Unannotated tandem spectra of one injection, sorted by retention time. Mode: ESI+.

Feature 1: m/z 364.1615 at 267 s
m/z	height
120.0780	100.00
326.1374	44.12
103.0521	16.49
121.0813	9.38
317.1320	7.73
285.1220	6.59
349.1408	4.71
262.1170	4.63
284.1276	4.55
341.1430	4.19
228.0975	4.06
222.0982	3.54
275.1197	3.11
319.0898	3.11
221.0887	3.09
340.1327	3.04
171.0753	2.92
235.0863	2.89
327.1405	2.85
344.1202	2.31
301.0782	2.27
104.0554	2.24
294.1281	2.20
323.1315	2.17
358.1477	2.09
219.1475	2.06
335.1540	2.04

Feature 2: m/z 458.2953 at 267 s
m/z	height
251.1450	100.00
364.2271	70.85
376.1897	42.04
223.1507	27.34
166.0579	26.37
183.1453	22.61
234.1193	22.14
252.1481	16.89
365.2297	16.63
110.0687	15.27
211.1403	14.67
70.0643	12.51
261.1293	9.89
86.0949	9.52
279.1393	9.12
377.1948	9.00
120.0781	7.45
233.1348	6.42
132.0997	6.34
178.1304	5.98
433.2864	4.46
180.0981	4.33
324.2206	4.33
227.0966	4.06
217.1322	3.95
224.1547	3.88
235.1196	3.32
342.2330	3.31

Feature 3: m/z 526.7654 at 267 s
m/z	height
120.0782	100.00
227.0981	50.98
217.1291	45.58
219.1445	39.55
245.1236	34.77
166.0829	32.25
247.1386	27.71
199.1036	23.25
169.0939	18.96
471.2152	13.79
326.1653	13.43
318.1743	12.38
316.1599	11.83
141.0999	10.00
121.0812	9.74
374.1634	9.71
265.1490	8.55
415.2256	8.31
70.0643	6.82
72.0800	6.69
218.1335	6.55
246.1275	6.01
220.1477	5.97
296.1544	5.72
228.1010	5.49
491.2448	5.36
201.1194	4.84
473.2278	4.77

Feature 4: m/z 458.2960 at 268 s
m/z	height
251.1454	100.00
364.2269	68.60
376.1905	40.75
223.1515	26.17
166.0576	23.27
183.1456	21.18
120.0782	20.34
234.1196	18.36
211.1404	18.14
365.2295	15.78
252.1473	15.58
110.0692	15.48
217.1306	13.89
86.0950	13.66
70.0638	12.81
180.0980	12.61
261.1302	12.54
279.1393	11.20
227.0990	10.39
245.1241	9.80
377.1942	7.66
199.1043	7.35
132.0986	6.64
233.1361	6.48
346.2162	5.35
178.1293	4.82
324.2219	4.64
245.1815	4.47

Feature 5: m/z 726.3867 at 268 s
m/z	height
227.0983	100.00
296.1907	73.68
197.1246	61.96
583.3109	57.37
475.2126	57.28
326.1645	43.53
199.1039	38.35
395.2572	36.60
455.2556	33.50
169.1303	31.76
342.1742	28.39
249.1218	25.37
584.3152	22.75
150.0552	17.77
492.3083	16.32
476.2145	15.89
295.1824	14.70
297.1939	14.07
427.2623	13.96
228.1012	12.45
555.3183	11.98
472.2812	11.41
425.2564	10.99
456.2594	10.66
367.2633	10.57
245.1247	10.33
242.1445	10.08
327.1684	9.60

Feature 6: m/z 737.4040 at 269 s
m/z	height
342.2325	100.00
183.1458	66.50
211.1403	55.66
217.0777	37.06
615.3176	22.56
343.2353	22.12
245.1815	19.74
615.8190	17.35
189.0834	15.09
672.3068	15.08
316.1443	13.61
461.7258	12.62
110.0693	12.19
559.2247	11.85
251.1454	11.80
70.0643	11.70
566.7925	11.24
607.3081	10.37
510.2512	10.00
567.2941	9.08
461.2779	8.77
445.1849	8.52
184.1490	8.44
706.3737	8.29
494.2261	8.22
171.0732	8.12
365.1867	7.98
212.1432	7.54

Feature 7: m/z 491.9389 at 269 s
m/z	height
110.0693	100.00
217.0779	89.60
189.0830	63.18
86.0951	51.27
171.0727	48.22
183.1456	34.89
132.0999	33.13
70.0642	28.47
187.1038	26.88
343.1558	24.71
244.0885	23.86
365.1872	23.69
316.1429	23.34
129.0631	23.22
251.1437	23.11
223.1508	21.45
405.1834	20.03
461.7265	18.77
145.0948	15.54
458.1814	15.34
211.1398	14.26
445.1812	14.07
229.1142	13.32
344.1419	13.29
129.0998	12.62
466.2296	12.24
199.0684	10.63
215.0993	10.37

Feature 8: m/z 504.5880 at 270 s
m/z	height
187.1037	100.00
171.0718	86.52
477.7478	80.66
189.0830	79.00
364.1871	68.51
421.2066	62.70
349.6795	60.69
454.7479	53.56
129.0626	49.00
478.2538	48.90
341.1863	46.00
397.7262	41.33
463.7339	41.06
420.7274	40.11
477.2221	39.67
217.0797	39.23
110.0685	34.84
464.2343	34.03
183.1462	33.59
405.1971	30.08
421.7037	30.08
469.2358	28.76
477.2692	28.22
455.2433	27.44
364.6888	26.83
405.6899	25.42
350.1787	24.98
142.0833	24.28

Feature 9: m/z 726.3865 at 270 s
m/z	height
197.1245	100.00
169.1298	89.36
227.0981	69.58
583.3119	46.85
296.1891	43.60
475.2151	34.84
615.8580	27.12
326.1646	26.95
455.2585	26.42
395.2563	25.15
199.1041	22.17
86.0952	22.12
342.1741	21.52
559.3165	20.54
510.7934	19.71
249.1211	19.17
183.1447	18.60
231.1662	18.55
211.1415	15.69
584.3152	15.44
120.0771	14.93
310.2056	14.31
616.3612	13.89
672.4016	13.60
476.2154	12.94
198.1275	12.77
150.0545	12.45
367.2277	12.25

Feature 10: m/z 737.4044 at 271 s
m/z	height
342.2325	100.00
183.1460	72.51
211.1401	60.25
217.0779	40.55
245.1815	22.06
343.2355	21.58
615.3170	20.70
189.0836	17.18
615.8186	16.50
672.3082	14.90
316.1444	14.59
110.0694	13.20
251.1456	12.62
559.2250	12.30
461.7266	12.19
70.0643	11.86
566.7925	11.25
607.3083	10.38
461.2773	9.89
510.2511	9.62
171.0728	9.08
445.1847	9.05
365.1876	8.80
212.1437	8.60
494.2258	8.56
184.1490	8.44
706.3737	8.35
567.2951	8.22

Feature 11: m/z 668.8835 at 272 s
m/z	height
358.1921	100.00
227.0977	90.04
197.1254	87.26
296.1919	81.59
583.3095	76.42
342.1745	68.07
169.1308	55.57
199.1026	55.18
136.0721	48.71
455.2570	45.53
243.1286	38.45
199.1406	36.08
86.0953	33.91
120.0773	30.93
395.2586	30.32
584.3179	29.10
231.1671	28.66
171.1464	28.59
472.2862	27.56
405.2061	26.27
70.0650	24.43
245.1238	23.66
249.1565	23.24
555.3168	23.24
101.0693	20.41
427.2617	20.18
211.1404	19.60
261.1403	19.49

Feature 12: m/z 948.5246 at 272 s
m/z	height
292.1237	100.00
948.5245	65.72
435.1794	48.22
136.0731	32.35
181.0939	21.45
441.2998	20.72
730.9373	16.92
293.1273	15.06
436.1805	12.59
731.4389	12.35
744.3782	12.16
832.9440	11.90
231.1661	11.76
211.1397	11.63
275.0981	10.78
197.1255	10.43
615.8592	10.09
889.9861	9.61
833.4457	9.55
169.1302	9.28
889.4825	8.96
802.4647	8.91
631.2955	8.79
340.1807	8.36
802.9673	7.25
264.1290	7.01
616.3622	6.77
310.2063	6.68

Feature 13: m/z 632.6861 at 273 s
m/z	height
292.1227	100.00
136.0731	99.80
181.0933	58.06
231.1657	30.83
86.0950	30.74
435.1788	28.17
169.1308	25.05
197.1256	19.92
275.0976	18.42
183.1463	14.76
293.1262	14.45
70.0641	13.71
264.1294	11.25
322.1698	10.11
137.0766	9.66
211.1407	9.64
510.7912	9.47
279.1299	8.87
129.0977	8.82
310.2054	8.58
559.3188	8.48
223.1039	8.26
340.1819	7.82
118.0842	7.32
436.1813	6.84
511.2961	6.80
120.0792	6.70
182.0963	6.40

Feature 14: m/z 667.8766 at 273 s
m/z	height
227.0982	100.00
358.1919	99.56
197.1249	87.50
583.3132	74.02
136.0723	72.61
86.0952	61.38
296.1904	59.47
169.1302	54.98
455.2543	53.08
229.1503	52.49
199.1043	51.37
120.0773	44.73
231.1660	43.58
243.1284	42.19
342.1746	38.21
211.1390	37.26
183.1471	36.67
249.1552	33.47
395.2574	29.71
181.0938	28.98
70.0646	28.03
245.1245	28.03
129.0980	26.15
216.0925	25.93
277.1499	24.18
171.1445	23.74
492.3077	22.66
285.1147	21.72

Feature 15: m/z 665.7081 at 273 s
m/z	height
229.1507	100.00
216.0944	35.35
197.1247	33.25
303.1228	25.83
358.1938	25.39
227.0991	25.29
70.0647	25.20
583.3122	25.20
199.1039	24.51
211.1395	23.43
259.1242	23.08
285.1131	22.16
296.1914	21.61
342.1712	19.45
183.1432	19.35
136.0737	19.06
169.1310	18.86
110.0696	18.71
455.2566	18.03
120.0779	17.63
86.0956	17.48
101.0683	16.99
292.1233	16.89
105.0643	16.02
129.0992	14.29
245.1214	12.92
395.2541	12.87
230.1519	12.77

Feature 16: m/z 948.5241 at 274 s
m/z	height
292.1240	100.00
948.5244	56.49
435.1795	46.00
136.0732	38.48
181.0941	24.90
441.2982	21.68
730.9378	15.91
197.1252	14.75
279.1295	14.72
293.1273	14.50
436.1764	13.93
307.1234	13.85
169.1312	13.34
211.1407	13.34
231.1660	13.05
731.4377	12.79
615.8603	12.05
833.4436	11.58
275.0983	11.15
744.3753	10.34
832.9457	9.04
183.1460	8.60
889.9833	8.55
324.2231	8.38
889.4860	7.75
310.2060	7.59
264.1297	7.07
631.2959	7.03

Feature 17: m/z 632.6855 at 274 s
m/z	height
136.0736	100.00
292.1246	84.96
181.0936	55.96
86.0951	35.06
435.1780	34.84
197.1249	33.59
231.1663	33.03
279.1292	25.49
169.1310	24.73
183.1456	24.06
70.0653	17.38
275.0989	16.66
293.1263	16.50
129.1008	14.32
307.1244	13.68
116.0680	12.38
118.0845	11.55
264.1303	10.79
436.1784	10.79
355.2582	10.41
211.1414	10.33
120.0784	10.16
202.0824	9.78
322.1688	9.78
72.0796	8.98
310.2078	8.86
110.0686	8.11
170.1351	8.11

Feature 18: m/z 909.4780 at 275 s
m/z	height
245.1093	100.00
583.3126	38.16
827.4136	19.45
455.2560	16.83
342.1742	15.03
638.3377	13.29
584.3143	13.04
235.1396	12.67
246.1126	11.98
828.4156	9.36
217.1295	8.49
263.1348	8.28
340.1555	8.16
472.2830	8.15
296.1908	8.03
887.9500	7.51
136.0731	7.45
537.2936	7.37
197.1248	7.05
888.4521	6.90
427.2621	6.84
700.3455	6.76
409.2365	6.46
391.2272	6.31
555.3179	6.30
756.8857	6.14
308.1911	6.10
620.3284	5.29

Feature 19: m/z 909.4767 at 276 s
m/z	height
245.1094	100.00
583.3130	37.38
827.4133	18.10
455.2570	17.27
342.1752	16.15
638.3373	14.25
235.1398	14.05
584.3159	13.27
246.1132	11.76
217.1300	10.98
296.1908	9.64
136.0734	9.58
340.1543	8.67
537.2932	8.67
828.4188	8.41
263.1347	8.40
308.1914	7.59
472.2831	7.53
197.1241	6.98
409.2367	6.92
427.2621	6.21
620.3285	6.03
355.1552	5.98
887.9506	5.98
391.2264	5.86
700.3443	5.58
169.1300	5.29
555.3187	5.29

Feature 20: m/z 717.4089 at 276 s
m/z	height
227.0982	100.00
296.1905	79.74
197.1251	59.96
583.3113	58.64
457.2582	55.08
326.1651	40.16
395.2591	37.21
199.1049	36.77
342.1765	29.27
455.2558	28.22
169.1306	26.25
584.3150	22.75
231.1667	20.61
228.1025	16.41
458.2607	15.39
295.1826	14.55
427.2603	13.76
297.1952	13.16
555.3159	12.83
492.3100	12.46
456.2610	10.98
472.2820	10.77
327.1709	10.67
396.2615	10.62
367.2654	10.06
245.1251	9.97
120.0784	9.13
101.0694	8.81

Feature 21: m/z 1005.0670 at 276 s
m/z	height
1005.0651	100.00
647.3271	67.92
292.1239	61.13
227.1713	57.37
342.2326	56.30
421.1638	46.00
136.0731	38.28
518.2866	29.39
199.1772	27.95
648.3306	25.76
258.1029	25.22
390.2312	23.39
534.2452	22.13
407.2575	18.87
681.4042	17.92
995.5830	16.82
181.0942	16.15
619.3314	15.86
211.1398	14.51
183.1454	13.66
843.4442	13.65
405.2052	12.92
343.2346	12.70
956.5275	11.63
519.2844	10.83
681.9059	10.37
996.5839	10.13
643.3677	9.88

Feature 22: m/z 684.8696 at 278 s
m/z	height
199.1403	100.00
164.0709	88.72
583.3119	75.24
171.1457	66.26
227.0984	54.74
455.2552	41.31
342.1758	39.67
263.1368	31.88
584.3146	27.93
199.1043	24.46
245.1230	23.41
326.1658	21.08
489.2277	20.94
147.0446	20.85
217.1301	20.65
555.3188	18.91
427.2614	17.80
682.3782	17.61
298.2072	17.07
200.1436	16.14
472.2821	15.75
456.2592	15.65
104.0514	14.72
358.2063	13.39
486.2607	13.00
120.0783	12.84
343.1789	12.50
197.1247	11.47

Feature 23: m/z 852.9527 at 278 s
m/z	height
601.3223	100.00
147.0729	64.50
342.1747	42.70
235.1397	40.87
602.3262	35.77
260.1553	35.57
130.0469	34.33
455.2557	33.94
217.1295	33.25
136.0730	31.47
245.1239	27.49
638.3387	26.56
340.1553	25.90
263.1338	25.27
296.1918	24.27
197.1254	22.19
391.2275	18.57
308.1914	18.12
169.1297	17.41
537.2927	16.91
120.0775	16.65
427.2624	15.34
195.1095	15.25
409.2351	14.69
86.0950	13.48
226.1148	13.22
700.3430	12.29
620.3292	12.11

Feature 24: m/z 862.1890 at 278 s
m/z	height
217.1294	100.00
235.1396	93.46
136.0728	85.89
245.1233	53.08
601.3218	47.00
340.1547	45.65
263.1340	44.60
835.9269	35.72
836.4278	32.93
473.2672	26.49
816.4224	22.22
226.1146	21.92
453.2346	20.10
147.0732	19.47
602.3237	18.59
836.9293	18.30
578.2836	17.83
813.9160	17.14
260.1530	16.15
236.1433	15.95
796.9067	15.69
342.1736	15.60
814.4155	15.41
120.0777	15.11
218.1339	15.04
86.0938	14.90
159.0894	14.87
796.6628	13.45

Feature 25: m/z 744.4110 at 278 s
m/z	height
342.2321	100.00
183.1458	67.43
211.1395	56.88
217.0777	39.50
343.2347	23.56
622.3239	21.97
245.1815	21.57
316.1450	19.37
622.8242	14.09
110.0689	12.67
251.1467	12.37
573.8004	11.19
189.0830	10.84
70.0640	9.85
468.7359	9.42
686.3209	8.70
573.2400	8.51
459.1999	8.43
461.2794	8.23
517.2588	8.14
621.3226	8.10
623.3275	7.78
184.1490	7.77
478.2682	7.12
365.1855	7.02
171.0741	6.93
508.2412	6.88
469.2326	6.19

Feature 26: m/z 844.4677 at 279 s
m/z	height
342.2323	100.00
187.1407	94.87
215.1351	47.44
211.1405	40.77
183.1460	35.45
343.2352	22.38
844.4682	20.65
431.2053	17.30
245.1816	11.69
552.3644	11.04
188.1438	10.66
316.1802	10.05
607.3075	8.05
530.2711	7.51
778.9230	7.26
722.3812	6.72
779.4225	6.52
413.1951	6.21
722.8819	6.15
809.3635	6.13
494.2281	6.12
673.8559	6.03
251.1455	5.81
212.1434	5.70
216.1381	5.69
217.0775	5.69
502.2774	5.62
512.2581	5.38

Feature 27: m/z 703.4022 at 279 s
m/z	height
136.0728	100.00
227.1714	86.62
292.1236	79.15
231.1657	77.34
199.1768	76.42
86.0951	64.16
647.3271	46.39
421.1640	46.34
258.1035	32.25
181.0938	28.78
183.1452	25.42
518.2872	24.05
169.1305	23.94
390.2312	23.56
197.1249	19.46
211.1411	18.84
534.2452	18.74
648.3290	17.59
683.3853	15.72
405.2067	14.97
293.1257	13.26
407.2577	12.94
228.1744	12.83
70.0646	11.98
232.1687	11.68
310.2059	11.07
200.1803	11.02
422.1666	10.60

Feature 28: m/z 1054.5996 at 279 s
m/z	height
1054.5995	100.00
647.3265	54.15
292.1236	28.30
421.1636	27.25
227.1713	26.73
441.2990	23.83
648.3305	19.60
518.2874	19.37
136.0729	17.14
534.2453	14.34
199.1769	14.12
390.2314	13.88
258.1036	13.55
939.0184	13.26
939.5197	12.85
956.5259	12.30
619.3326	11.11
843.4439	10.77
996.0601	10.19
995.5600	10.08
407.2585	9.31
730.9384	9.25
211.1404	8.65
405.2059	7.57
731.4391	7.46
940.0225	7.39
231.1657	7.21
941.0157	7.08

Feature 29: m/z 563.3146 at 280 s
m/z	height
187.1406	100.00
215.1352	28.27
129.1001	16.92
110.0688	16.72
183.1457	16.46
86.0946	15.36
217.0784	9.78
188.1429	9.73
211.1412	9.01
70.0648	8.24
342.2327	5.98
132.1001	5.96
142.1216	5.40
253.1589	5.36
343.1564	4.97
559.2259	4.82
226.1133	4.80
365.1851	4.76
494.2298	4.75
245.1810	4.62
101.0707	4.57
223.1503	4.53
251.1435	4.49
244.0853	4.36
136.0735	3.86
431.1988	3.81
445.1831	3.63
515.3439	3.63

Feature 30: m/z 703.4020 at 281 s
m/z	height
136.0730	100.00
199.1769	80.86
292.1234	75.29
227.1711	75.20
231.1658	73.44
86.0950	65.14
421.1635	48.19
647.3275	45.12
181.0938	35.01
258.1036	31.01
183.1453	25.24
169.1308	24.78
197.1246	23.25
211.1406	20.68
518.2876	20.54
390.2308	20.18
534.2465	18.63
648.3304	17.26
405.2065	16.85
70.0642	16.47
293.1277	13.82
683.3834	13.66
118.0841	13.51
228.1745	12.56
407.2581	12.26
422.1668	11.22
310.2076	10.95
200.1793	10.35

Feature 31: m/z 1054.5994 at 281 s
m/z	height
1054.5990	100.00
647.3270	59.86
292.1239	34.38
421.1635	32.81
227.1715	32.62
441.2989	28.49
518.2875	22.68
648.3298	21.19
136.0729	20.15
390.2316	17.48
199.1770	16.98
534.2458	16.47
258.1038	14.77
939.5201	14.20
956.5269	13.96
939.0185	13.51
619.3322	12.83
843.4448	12.18
995.5589	10.92
996.0588	10.59
407.2577	9.93
730.9369	9.34
211.1400	9.31
405.2060	9.12
231.1657	8.54
957.5296	7.89
731.4408	7.67
181.0938	7.55

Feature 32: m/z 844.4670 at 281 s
m/z	height
342.2326	100.00
187.1403	97.85
215.1346	46.56
211.1408	40.60
183.1452	38.89
343.2370	19.15
844.4646	15.65
188.1437	14.60
431.2043	14.40
245.1818	11.81
552.3629	9.91
316.1822	9.54
530.2726	6.77
216.1373	6.57
583.3114	6.44
217.0779	6.31
316.1450	6.31
607.3071	6.31
86.0950	6.20
413.1971	6.15
212.1433	5.98
251.1463	5.81
502.2787	5.70
779.4262	5.64
673.8533	5.24
453.2362	4.90
461.2758	4.61
778.9224	4.56

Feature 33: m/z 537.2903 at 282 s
m/z	height
136.0732	100.00
86.0953	33.62
199.1764	27.56
129.0990	25.10
120.0770	23.03
181.0934	21.04
292.1254	18.49
227.1718	15.91
70.0640	12.60
169.1292	12.14
514.2591	10.57
84.0430	9.88
137.0766	9.55
216.1285	8.54
102.0533	8.37
226.1520	7.66
514.7578	7.07
110.0696	6.84
258.0674	6.61
457.7218	6.58
183.1472	6.54
421.1627	6.54
245.1235	6.32
249.1546	6.25
148.0582	6.12
147.0414	6.09
101.0673	5.76
213.0845	5.53

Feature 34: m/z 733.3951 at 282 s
m/z	height
227.0984	100.00
296.1909	88.77
197.1247	65.72
583.3117	62.74
164.0709	60.79
326.1643	47.97
395.2574	42.75
489.2287	41.85
455.2560	39.97
199.1039	38.87
263.1371	35.08
169.1304	34.16
342.1740	32.20
584.3159	23.17
295.1827	19.06
492.3079	15.12
297.1942	14.89
245.1239	14.20
555.3177	14.15
427.2631	13.68
456.2602	13.54
228.1018	12.02
490.2317	11.73
472.2823	11.58
367.2632	11.54
86.0947	11.37
120.0781	11.10
425.2582	11.08

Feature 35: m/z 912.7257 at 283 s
m/z	height
259.1241	100.00
583.3112	47.66
300.1858	40.16
201.1199	36.60
245.1199	25.76
342.1735	23.29
136.0726	22.27
217.1294	22.07
455.2578	19.59
235.1392	19.32
584.3134	18.10
173.1253	17.64
841.4302	17.31
638.3370	17.25
601.3207	16.76
296.1915	16.59
340.1548	16.27
260.1273	14.49
263.1336	14.48
197.1253	13.13
453.2388	10.47
427.2628	10.39
472.2825	10.17
537.2955	9.97
120.0786	9.89
602.3203	9.61
888.4446	9.51
226.1155	9.41

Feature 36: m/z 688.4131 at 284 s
m/z	height
169.1308	100.00
197.1248	68.65
688.4126	24.79
183.1462	22.17
211.1395	16.44
356.2458	13.22
70.0639	12.04
310.2068	11.86
510.7940	11.27
616.3582	10.59
559.3183	10.33
559.8188	10.07
170.1333	10.02
615.8607	9.81
146.1151	8.91
367.2287	7.94
198.1283	7.28
511.2930	7.28
86.0947	5.76
259.1958	5.52
461.2631	5.15
388.7328	4.80
368.2304	4.47
410.2444	3.89
511.7919	3.81
311.2081	3.80
155.0782	3.76
184.1487	3.68

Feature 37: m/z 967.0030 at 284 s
m/z	height
583.3124	100.00
475.2126	93.12
227.0983	70.85
326.1642	43.51
638.3386	42.38
455.2563	40.92
584.3146	34.64
342.1749	34.18
235.1401	30.64
217.1296	29.91
888.4481	28.27
296.1904	28.17
263.1339	26.44
249.1216	25.39
887.9489	25.32
245.1231	25.20
197.1247	23.62
476.2167	23.57
199.1039	22.27
537.2929	20.75
308.1912	20.29
340.1559	20.03
908.4674	19.30
136.0725	18.74
809.4014	18.71
888.9521	18.01
756.8881	17.63
259.1236	17.60

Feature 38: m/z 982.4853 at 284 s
m/z	height
428.2060	100.00
331.1553	22.81
429.2088	20.62
323.1657	9.59
120.0784	7.95
395.2210	7.20
226.1149	7.15
526.2587	6.92
922.4426	5.85
217.1299	5.55
673.3224	5.36
278.1458	5.17
235.1400	4.84
575.2698	4.75
245.1241	4.56
296.1577	4.53
195.1097	4.20
136.0732	4.02
809.3602	3.87
367.2264	3.74
430.2131	3.51
942.8041	3.49
475.2089	3.20
583.3113	3.19
234.1049	3.08
217.0780	3.08
227.0979	3.07
332.1584	2.99

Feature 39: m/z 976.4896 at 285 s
m/z	height
428.2061	100.00
235.1393	92.24
217.1301	68.70
136.0733	67.53
263.1336	54.54
245.1235	54.35
340.1550	51.95
710.0205	38.26
709.6851	30.69
226.1144	29.93
475.2151	28.03
700.3463	24.79
710.3564	24.17
360.1849	23.51
331.1539	22.95
453.2352	22.77
227.0997	19.91
757.3879	19.41
910.9561	19.25
816.4199	18.36
700.8459	17.88
888.4511	17.72
429.2068	17.00
120.0781	16.54
756.8873	16.53
910.7043	16.30
710.6893	15.54
326.1666	15.06

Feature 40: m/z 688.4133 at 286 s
m/z	height
169.1305	100.00
197.1246	63.13
688.4115	26.17
70.0647	19.24
356.2493	17.31
559.3190	17.18
183.1439	16.63
211.1404	15.88
310.2032	13.95
170.1331	13.33
146.1146	11.70
615.8552	11.08
510.7921	9.15
511.2982	8.14
198.1274	8.07
616.3599	8.07
367.2298	7.65
86.0956	7.38
559.8231	6.65
311.2107	6.37
259.1955	6.14
410.2439	5.40
136.0736	5.15
496.7900	5.15
185.1589	4.85
155.0769	4.62
336.1985	4.44
560.3257	4.30

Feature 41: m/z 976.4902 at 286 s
m/z	height
428.2046	100.00
235.1396	39.43
136.0725	34.40
217.1296	30.69
331.1544	25.46
245.1209	23.08
263.1342	22.95
226.1133	20.56
340.1543	20.04
120.0783	18.93
429.2096	17.94
475.2146	14.25
323.1651	12.96
453.2328	11.91
709.6831	11.85
922.4404	11.74
395.2202	11.45
638.3419	10.21
526.2542	10.18
326.1651	9.16
195.1079	9.05
211.1404	9.03
710.0182	9.00
367.2274	8.89
578.2894	8.86
360.1848	8.59
70.0641	8.38
700.8438	7.65

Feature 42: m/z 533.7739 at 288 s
m/z	height
120.0786	100.00
180.0987	46.61
227.0986	36.50
217.1297	29.98
219.1449	28.49
247.1391	21.15
245.1247	19.89
326.1639	13.98
169.0942	11.95
199.1043	11.83
471.2163	11.04
465.2396	8.51
121.0819	8.23
316.1594	7.26
141.0995	7.17
181.1019	6.96
374.1660	6.92
318.1744	6.43
70.0637	6.25
415.2257	5.79
129.1003	5.51
279.1658	4.78
121.0652	4.63
218.1339	4.50
163.0705	4.48
288.1647	4.36
228.1010	4.32
220.1494	4.24

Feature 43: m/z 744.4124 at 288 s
m/z	height
356.2481	100.00
183.1458	80.08
211.1405	75.00
146.1148	54.64
217.0781	42.65
615.3174	35.72
259.1967	29.76
357.2512	24.96
615.8196	23.50
189.0833	21.02
316.1439	17.83
672.3098	17.42
251.1451	16.22
566.7906	15.44
559.2263	14.76
110.0698	13.93
86.0952	13.45
510.2509	13.27
70.0645	12.87
461.7264	11.78
184.1500	11.66
365.1873	11.07
607.3074	11.04
405.1844	10.68
567.2930	10.03
706.3730	10.00
171.0725	9.97
461.2794	9.78

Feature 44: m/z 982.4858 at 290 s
m/z	height
428.2061	100.00
331.1554	23.47
429.2088	20.17
323.1651	12.83
395.2222	9.81
442.2229	9.14
120.0783	8.83
226.1153	8.07
526.2593	7.87
296.1564	7.64
922.4460	6.31
195.1091	5.40
673.3228	5.22
575.2715	5.15
212.1364	5.01
809.3583	4.73
367.2266	4.40
278.1454	4.38
332.1589	3.85
377.2130	3.54
430.2100	3.52
217.0796	3.46
942.8008	3.40
295.1704	3.27
942.4704	3.20
672.3061	3.05
234.1040	3.04
527.2646	2.99

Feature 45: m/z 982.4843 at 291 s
m/z	height
428.2060	100.00
442.2209	25.85
429.2075	21.83
331.1548	21.80
323.1650	15.19
120.0786	9.70
526.2569	9.49
395.2223	9.30
226.1139	8.75
345.1710	7.80
296.1543	7.15
195.1093	6.26
922.4429	5.84
673.3234	5.80
809.3650	5.19
575.2718	5.13
443.2238	5.06
430.2101	4.49
367.2259	4.16
212.1364	4.13
942.8055	3.97
377.2127	3.96
278.1449	3.67
217.0775	3.38
332.1595	3.31
295.1697	3.26
943.1430	3.10
942.4722	2.88

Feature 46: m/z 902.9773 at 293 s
m/z	height
259.1238	100.00
583.3109	41.67
340.1569	24.99
365.2103	20.56
342.1751	19.79
245.1201	19.03
841.4252	18.95
455.2581	17.53
584.3167	16.28
211.1396	16.17
197.1222	15.58
187.1404	15.47
453.2394	15.11
638.3412	14.43
217.1296	14.21
842.4344	13.07
162.0732	12.61
342.2336	12.41
226.1155	11.87
260.1264	11.60
455.3122	11.35
183.1486	10.97
215.1350	10.13
296.1941	10.13
136.0722	9.64
308.1906	9.56
70.0645	9.45
86.0949	9.45

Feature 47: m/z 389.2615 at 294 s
m/z	height
353.2413	100.00
335.2309	87.84
145.0988	28.56
317.2208	27.44
354.2448	26.78
197.1291	25.44
227.1384	25.22
371.2513	24.98
225.1597	24.68
245.1487	23.40
209.1288	23.35
175.1088	22.96
157.0986	22.77
133.0994	21.50
211.1440	20.86
336.2344	20.81
143.0829	20.75
199.1441	18.70
235.1433	18.63
159.1148	18.51
311.1951	18.30
243.1337	17.69
271.1640	17.42
183.1137	17.32
253.1534	17.10
185.1288	16.86
119.0832	15.26
285.1802	15.12

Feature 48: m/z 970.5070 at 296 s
m/z	height
583.3129	100.00
227.0996	86.18
342.2331	77.44
326.1652	70.46
263.1359	67.19
217.1300	63.92
340.1561	60.89
489.2276	53.71
164.0713	49.83
235.1393	48.90
245.1231	48.68
136.0730	41.19
211.1420	40.09
638.3387	39.84
183.1456	38.45
342.1760	37.92
584.3151	37.55
296.1906	37.11
197.1256	36.55
455.2575	34.86
475.2123	32.89
169.1318	30.93
395.2597	26.86
199.1041	25.49
360.1859	24.85
337.2183	24.45
365.2142	24.28
226.1151	22.88

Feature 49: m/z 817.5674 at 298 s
m/z	height
355.2571	100.00
373.2672	74.76
356.2604	26.25
391.2772	21.77
374.2699	17.75
337.2461	15.66
159.1145	7.07
392.2817	6.91
338.2502	5.27
343.2578	3.66
357.2627	3.64
319.2375	2.94
375.2748	2.33
173.1261	2.15
345.2730	2.04

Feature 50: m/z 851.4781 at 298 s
m/z	height
187.1413	100.00
356.2478	97.07
183.1450	53.37
211.1406	51.71
215.1351	50.20
259.1978	20.37
431.2078	20.26
357.2516	20.25
851.4774	14.69
188.1445	11.92
673.8567	11.10
146.1147	10.50
566.3782	10.24
316.1806	9.58
217.0774	9.19
607.3098	9.00
86.0946	8.39
530.2741	8.31
674.3565	8.04
722.3804	7.75
512.2595	7.67
110.0687	7.57
324.2207	7.39
722.8839	7.34
184.1491	6.85
216.1385	6.81
461.2747	6.71
70.0644	6.40

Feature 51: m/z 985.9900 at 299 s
m/z	height
442.2212	100.00
428.2057	67.09
323.1654	25.93
345.1701	21.96
443.2238	21.96
331.1564	18.64
120.0785	17.80
429.2091	16.69
226.1149	16.52
526.2605	14.87
395.2237	12.89
195.1090	10.04
475.2151	10.02
296.1530	9.70
922.4448	9.10
673.3234	9.06
278.1454	8.55
583.3125	8.54
809.3653	8.28
367.2281	6.95
340.1554	6.70
227.1012	6.39
212.1369	6.19
942.8046	6.02
346.1726	5.85
589.2875	5.42
377.2093	5.38
295.1733	5.35

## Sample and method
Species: Mus musculus
Instrument: impact
Method: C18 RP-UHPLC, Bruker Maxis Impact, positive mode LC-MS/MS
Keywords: GNPS, Metabolomics, mus musculus
